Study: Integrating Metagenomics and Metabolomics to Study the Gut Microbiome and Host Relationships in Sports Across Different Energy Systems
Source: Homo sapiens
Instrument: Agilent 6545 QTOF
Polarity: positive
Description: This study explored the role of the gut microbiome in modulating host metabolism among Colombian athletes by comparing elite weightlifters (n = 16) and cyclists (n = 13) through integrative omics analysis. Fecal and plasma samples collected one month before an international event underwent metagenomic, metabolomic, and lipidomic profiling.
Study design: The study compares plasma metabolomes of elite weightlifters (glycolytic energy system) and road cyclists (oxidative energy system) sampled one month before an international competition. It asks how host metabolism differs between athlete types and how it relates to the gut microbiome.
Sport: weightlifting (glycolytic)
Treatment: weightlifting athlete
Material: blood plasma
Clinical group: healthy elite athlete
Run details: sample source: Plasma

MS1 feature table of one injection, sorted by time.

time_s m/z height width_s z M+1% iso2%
481 177.128 1.5e3 7 - - -
482 223.133 7.7e3 4 - - -
482 250.178 3.7e3 12 - - -
482 93.984 1.5e3 27 - - -
483 109.101 3.3e3 11 - - -
484 175.148 1.5e3 12 - - -
484 165.164 1.4e3 10 - - -
484 107.086 1.3e3 13 - - -
484 123.117 1.2e3 27 - - -
485 211.170 2.2e3 10 - - -
485 193.159 2.0e3 9 - - -
485 228.196 1.7e3 9 - - -
485 122.054 1.2e3 8 - - -
486 340.249 5.1e3 4 1 28 -
486 118.943 1.3e3 6 - - -
487 55.935 2.7e3 32 - - -
488 829.581 1.4e3 5 - - -
489 261.055 7.8e3 4 - - -
489 260.047 6.2e3 3 - - -
489 342.029 2.9e3 4 - - -
489 263.053 2.4e3 4 - - -
489 119.088 1.6e3 6 - - -
490 344.025 2.4e3 4 - - -
490 195.102 1.2e3 7 - - -
491 279.094 6.3e3 4 1 23 -
491 513.338 5.7e3 8 1 27 -
491 225.043 4.0e3 5 - - -
491 223.064 2.7e3 4 - - -
491 104.107 1.4e3 6 - - -
491 207.032 1.4e3 6 - - -
491 346.008 1.3e3 11 - - -
491 383.151 1.2e3 6 - - -
492 262.217 2.2e3 4 - - -
493 158.027 1.4e3 4 - - -
494 340.249 2.6e3 4 - - -
495 77.039 3.8e3 7 - - -
495 330.264 3.5e3 4 - - -
495 93.956 1.2e3 8 - - -
497 225.197 2.5e3 4 - - -
499 289.217 6.4e3 4 1 14 -
499 70.942 2.7e3 12 - - -
499 251.183 1.5e3 5 - - -
499 225.149 1.3e3 5 - - -
501 158.073 1.9e3 3 - - -
501 154.078 1.8e3 4 - - -
501 115.054 1.3e3 7 - - -
501 116.973 1.2e3 32 - - -
502 170.073 2.5e3 4 - - -
502 184.088 1.3e3 4 - - -
503 72.946 2.0e3 151 - - -
503 102.055 1.8e3 4 - - -
503 260.168 1.2e3 11 - - -
504 249.222 3.3e3 12 - - -
505 271.275 2.2e3 4 - - -
505 98.951 1.2e3 9 - - -
506 149.059 1.2e3 8 - - -
507 305.046 2.7e3 5 - - -
507 321.091 2.0e3 5 - - -
507 289.079 1.4e3 6 - - -
508 273.110 3.4e3 4 - - -
509 366.264 2.6e3 7 - - -
509 285.290 2.5e3 5 - - -
509 67.998 1.5e3 11 - - -
509 829.949 1.3e3 11 - - -
509 644.402 1.3e3 5 - - -
510 109.101 1.3e3 13 - - -
511 988.063 1.4e3 5 - - -
511 243.006 1.2e3 22 - - -
512 342.265 6.4e3 4 1 25 -
512 1079.302 2.6e3 7 - - -
512 1079.178 2.5e3 6 2 72 -
512 102.013 1.2e3 8 - - -
513 981.617 5.7e3 6 - - -
513 365.278 3.7e3 4 - - -
513 981.504 3.6e3 6 3 125 -
513 1079.428 2.8e3 6 - - -
513 981.392 2.1e3 17 3 187 -
513 1079.052 1.7e3 8 2 146 -
513 883.656 1.4e3 9 - - -
513 883.452 1.4e3 5 2 76 -
513 1079.930 1.4e3 5 - - -
514 981.948 3.1e3 13 - - -
515 887.654 3.4e3 7 - - -
515 887.854 3.0e3 9 - - -
515 887.456 3.0e3 9 - - -
515 986.331 2.9e3 6 2 79 -
515 986.558 1.8e3 7 - - -
515 992.052 1.4e3 6 - - -
515 991.936 1.3e3 7 3 137 -
515 1063.546 1.3e3 7 - - -
515 883.551 1.2e3 13 2 82 -
516 985.834 8.2e3 9 3 187 -
516 1093.683 7.5e3 8 - - -
516 1093.810 6.0e3 6 - - -
516 971.829 5.6e3 9 - - -
516 972.164 4.3e3 8 - - -
516 887.555 3.1e3 8 2 59 -
516 1093.238 1.8e3 11 - - -
516 888.152 1.3e3 6 - - -
517 1092.929 6.3e3 10 2 197 -
517 583.256 5.9e3 3 1 42 -
517 887.753 3.6e3 7 - - -
517 971.717 3.5e3 8 3 138 -
517 979.279 2.6e3 8 - - -
517 1093.363 2.4e3 7 - - -
517 1093.120 1.7e3 12 2 81 -
517 289.324 1.6e3 7 - - -
517 972.111 1.4e3 12 2 68 -
517 986.676 1.2e3 10 - - -
518 882.353 4.4e3 8 - - -
518 869.047 3.4e3 7 - - -
518 985.603 3.3e3 8 - - -
518 982.278 3.0e3 8 - - -
518 702.341 2.8e3 8 1 30 -
518 982.167 2.5e3 12 3 125 -
518 971.612 2.5e3 12 3 206 -
518 984.148 2.4e3 8 - - -
518 1089.693 2.0e3 8 - - -
518 1021.525 1.8e3 6 - - -
518 881.805 1.8e3 10 - - -
518 887.446 1.7e3 6 2 111 -
518 984.054 1.6e3 10 3 117 -
518 147.077 1.6e3 12 - - -
518 887.248 1.5e3 7 - - -
518 944.468 1.5e3 11 - - -
518 987.061 1.5e3 8 - - -
518 1093.511 1.4e3 10 - - -
518 997.838 1.4e3 9 - - -
518 968.378 1.3e3 15 - - -
518 1083.922 1.3e3 10 - - -
518 1099.682 1.3e3 8 - - -
518 1014.147 1.2e3 5 2 180 -
518 1080.674 1.2e3 8 - - -
519 416.214 4.4e3 9 1 38 -
519 965.159 3.1e3 8 2 84 -
519 882.457 3.0e3 7 - - -
519 1089.178 3.0e3 8 - - -
519 982.610 2.6e3 9 - - -
519 985.488 2.3e3 11 - - -
519 971.489 2.3e3 7 2 93 -
519 984.261 2.2e3 7 - - -
519 882.553 2.1e3 10 - - -
519 881.552 2.1e3 11 - - -
519 1050.287 2.0e3 10 - - -
519 977.943 2.0e3 8 - - -
519 1000.265 2.0e3 8 - - -
519 1050.039 2.0e3 8 2 121 -
519 1014.520 1.7e3 8 - - -
519 1050.160 1.7e3 10 2 65 -
519 982.723 1.6e3 9 1 55 -
519 981.282 1.6e3 12 - - -
519 1050.410 1.5e3 8 - - -
519 983.826 1.4e3 8 3 127 -
519 1096.169 1.3e3 7 - - -
519 984.005 1.3e3 8 2 124 -
519 1083.557 1.3e3 6 2 100 -
519 1014.273 1.3e3 10 - - -
519 968.733 1.2e3 10 - - -
520 979.776 7.7e3 9 - - -
520 1086.114 6.9e3 9 - - -
520 979.665 6.4e3 9 3 114 -
520 881.653 4.7e3 7 1 45 -
520 869.348 3.3e3 6 - - -
520 869.146 3.1e3 7 - - -
520 982.388 3.1e3 8 - - -
520 1092.797 3.1e3 9 - - -
520 1089.054 2.8e3 9 2 100 -
520 869.247 2.7e3 8 - - -
520 1092.673 2.6e3 9 - - -
520 1083.796 2.2e3 6 - - -
520 1000.621 1.9e3 5 - - -
520 966.001 1.9e3 7 - - -
520 985.383 1.8e3 7 3 263 -
520 288.156 1.8e3 10 - - -
520 868.847 1.7e3 4 - - -
520 977.831 1.7e3 7 - - -
520 1085.562 1.6e3 6 - - -
520 983.945 1.4e3 10 - - -
520 968.499 1.4e3 12 - - -
520 1092.544 1.4e3 19 - - -
520 1021.647 1.3e3 9 - - -
520 1083.680 1.3e3 10 2 106 -
520 971.375 1.3e3 9 - - -
521 1085.678 8.2e3 8 - - -
521 1086.232 6.7e3 11 - - -
521 980.109 6.5e3 11 - - -
521 980.221 5.5e3 9 - - -
521 585.272 3.2e3 4 - - -
521 633.255 3.1e3 4 - - -
521 965.545 2.5e3 9 - - -
521 1000.509 2.4e3 10 - - -
521 869.548 2.4e3 4 - - -
521 1086.882 2.1e3 4 - - -
521 1000.728 2.0e3 5 - - -
521 1083.808 1.3e3 7 2 95 -
521 963.829 1.2e3 7 - - -
521 983.877 1.2e3 6 - - -
521 868.751 1.2e3 6 - - -
522 106.086 5.5e3 4 - - -
522 289.310 3.9e3 7 - - -
522 1073.548 3.0e3 9 - - -
522 980.727 2.7e3 9 - - -
522 1000.391 2.7e3 8 - - -
522 868.942 2.5e3 6 2 82 -
522 1085.550 2.5e3 4 - - -
522 1088.932 2.1e3 9 2 121 -
522 980.557 2.0e3 11 - - -
522 1073.924 2.0e3 13 - - -
522 965.440 1.8e3 9 3 122 -
522 980.827 1.2e3 10 - - -
522 954.602 1.2e3 8 - - -
522 1092.415 1.2e3 9 - - -
523 81.938 4.5e3 31 - - -
523 1073.300 2.3e3 14 2 94 -
523 954.269 2.0e3 8 - - -
523 1073.175 1.9e3 6 2 171 -
523 968.048 1.5e3 7 - - -
524 355.263 2.9e3 4 - - -
524 538.351 2.3e3 8 - - -
524 1088.804 1.7e3 4 - - -
524 1074.052 1.6e3 11 - - -
524 954.493 1.3e3 11 - - -
525 244.263 2.0e3 7 - - -
526 236.237 2.9e3 4 - - -
526 87.924 2.3e3 26 - - -
526 1096.434 1.3e3 9 - - -
527 966.279 3.6e3 9 - - -
527 386.290 2.4e3 4 - - -
527 1093.183 2.1e3 14 - - -
528 966.387 5.8e3 7 - - -
528 1087.369 4.8e3 9 - - -
528 1094.178 3.0e3 7 - - -
528 1093.798 2.7e3 11 1 36 -
528 1094.053 1.8e3 13 - - -
528 1096.559 1.8e3 5 - - -
528 1094.304 1.5e3 8 - - -
528 986.603 1.5e3 9 - - -
529 966.392 4.9e3 8 3 100 -
529 966.948 3.5e3 10 - - -
529 93.034 3.3e3 5 - - -
529 121.040 3.2e3 5 - - -
529 1093.927 1.8e3 10 2 89 -
529 1090.063 1.4e3 7 2 90 -
529 1089.805 1.3e3 18 2 149 -
529 97.953 1.2e3 25 - - -
529 1091.933 1.2e3 9 - - -
530 1071.304 8.3e3 9 - - -
530 1071.555 6.5e3 11 - - -
530 966.501 5.3e3 8 3 94 -
530 966.613 5.2e3 9 - - -
530 1070.929 4.9e3 8 2 151 -
530 1087.632 3.8e3 9 - - -
530 1087.607 3.7e3 12 3 161 -
530 1087.862 2.4e3 12 3 106 -
530 1071.243 1.5e3 5 - - -
530 1090.181 1.4e3 14 - - -
530 1089.937 1.3e3 19 2 115 -
530 966.768 1.2e3 8 - - -
530 1071.509 1.2e3 6 - - -
531 1087.737 2.7e3 10 3 162 -
531 149.058 2.4e3 8 - - -
531 967.056 1.8e3 12 - - -
531 952.156 1.7e3 11 - - -
531 1071.480 1.4e3 10 3 228 -
531 102.013 1.4e3 11 - - -
531 200.237 1.3e3 6 - - -
531 456.332 6.7e3 4 1 47 -
531 952.163 2.5e3 6 - - -
531 302.215 2.3e3 4 - - -
531 207.175 1.5e3 6 - - -
531 1071.355 1.5e3 10 3 298 -
531 123.116 1.2e3 7 - - -
532 432.312 8.0e3 5 1 29 -
532 342.265 7.9e3 4 - - -
532 1071.055 7.2e3 9 1 14 -
532 472.303 4.3e3 4 - - -
532 1070.801 2.2e3 12 - - -
533 158.154 1.4e3 26 - - -
534 270.280 3.6e3 6 - - -
534 85.942 1.3e3 12 - - -
534 436.318 1.3e3 6 - - -
535 1083.061 2.1e3 8 - - -
535 332.297 2.0e3 4 - - -
535 718.282 1.6e3 4 - - -
535 1071.926 1.3e3 4 - - -
536 332.316 4.2e3 4 - - -
536 235.006 3.7e3 6 - - -
536 209.154 2.2e3 5 - - -
536 1082.810 2.0e3 13 2 94 -
536 135.080 1.9e3 9 - - -
536 250.029 1.9e3 6 - - -
536 223.006 1.4e3 7 - - -
536 249.221 1.2e3 11 - - -
536 1066.806 1.2e3 6 - - -
536 102.055 1.2e3 8 - - -
537 89.940 3.4e3 13 - - -
537 121.072 1.5e3 241 - - -
537 338.342 1.2e3 23 - - -
538 1082.936 1.9e3 14 - - -
538 1082.688 1.5e3 8 2 150 -
539 106.942 1.4e3 19 - - -
539 117.935 1.3e3 18 - - -
540 1067.055 2.1e3 7 - - -
540 118.943 1.2e3 31 - - -
541 272.259 3.3e3 5 - - -
541 242.285 1.5e3 6 - - -
541 366.264 1.3e3 4 - - -
542 214.254 5.3e3 5 - - -
542 595.350 1.5e3 9 - - -
542 222.113 1.2e3 28 - - -
543 412.307 2.5e3 5 - - -
543 225.134 1.4e3 5 - - -
544 209.060 7.6e3 4 1 19 -
544 128.951 1.6e3 10 - - -
544 1086.542 1.4e3 5 - - -
544 153.070 1.3e3 6 - - -
544 1083.196 1.2e3 8 - - -
545 1086.440 2.1e3 8 - - -
547 414.301 4.7e3 4 1 31 -
547 268.264 2.2e3 6 - - -
547 450.322 2.0e3 4 - - -
547 180.102 1.2e3 7 - - -
549 356.281 2.1e3 6 - - -
549 1071.443 1.4e3 5 - - -
550 106.086 5.9e3 4 - - -
550 286.274 4.0e3 9 - - -
550 332.298 2.1e3 4 - - -
550 116.973 1.7e3 12 - - -
550 392.281 1.2e3 5 - - -
551 212.202 1.9e3 4 - - -
552 388.307 2.2e3 3 1 34 -
552 118.097 1.3e3 20 - - -
553 389.270 1.8e3 4 - - -
553 119.088 1.2e3 20 - - -
554 378.241 5.7e3 4 1 22 -
554 96.937 1.3e3 35 - - -
555 382.296 1.9e3 8 - - -
556 286.144 4.5e3 5 - - -
556 237.112 3.1e3 5 - - -
556 255.123 2.9e3 5 - - -
556 311.185 2.2e3 5 - - -
557 90.948 5.0e3 37 - - -
557 174.992 1.4e3 8 - - -
557 251.000 1.2e3 7 - - -
557 121.101 1.2e3 8 - - -
558 304.285 4.6e3 4 - - -
558 316.285 2.5e3 5 - - -
558 84.937 1.3e3 9 - - -
559 540.367 3.9e3 7 1 37 -
560 62.963 1.3e3 7 - - -
561 458.348 5.2e3 4 - - -
561 316.249 5.1e3 4 - - -
561 980.060 1.6e3 9 - - -
561 77.039 1.5e3 13 - - -
561 116.070 1.3e3 4 - - -
561 102.055 1.2e3 15 - - -
562 368.281 5.6e3 4 - - -
565 258.279 2.6e3 4 - - -
565 1088.445 2.4e3 11 - - -
565 1023.831 1.5e3 8 - - -
566 1087.003 8.1e3 7 2 94 -
566 1023.122 5.6e3 9 - - -
566 1023.063 4.0e3 8 - - -
566 415.213 3.1e3 4 - - -
566 437.194 2.9e3 4 - - -
566 119.086 2.7e3 12 - - -
566 1086.819 2.6e3 7 1 81 -
566 416.215 2.4e3 6 - - -
566 966.720 2.3e3 7 - - -
566 1090.632 2.1e3 6 - - -
566 1082.553 1.9e3 5 - - -
566 959.508 1.7e3 16 - - -
566 1090.681 1.7e3 7 - - -
566 1090.435 1.6e3 8 - - -
566 1090.752 1.6e3 6 - - -
566 966.831 1.4e3 11 - - -
567 1079.184 7.7e3 10 - - -
567 1023.358 7.2e3 7 1 20 -
567 1079.309 6.8e3 9 1 16 -
567 1023.242 6.8e3 7 1 25 -
567 1087.568 6.2e3 8 1 44 15
567 1023.415 6.1e3 9 - - -
567 1086.941 6.0e3 8 2 160 -
567 1015.766 5.9e3 8 - - -
567 1023.479 5.6e3 7 1 22 -
567 1015.823 4.9e3 9 1 18 -
567 1015.649 4.7e3 10 - - -
567 1023.648 4.1e3 5 1 44 -
567 1078.936 3.7e3 11 2 140 -
567 966.510 3.7e3 10 - - -
567 1015.883 3.5e3 13 - - -
567 966.560 3.5e3 8 - - -
567 1086.878 3.5e3 9 - - -
567 1087.694 3.3e3 10 1 55 -
567 966.396 3.3e3 6 - - -
567 966.452 3.2e3 8 - - -
567 1088.499 3.2e3 5 - - -
567 1079.625 2.4e3 11 - - -
567 277.253 2.3e3 15 - - -
567 1087.750 2.2e3 6 2 96 -
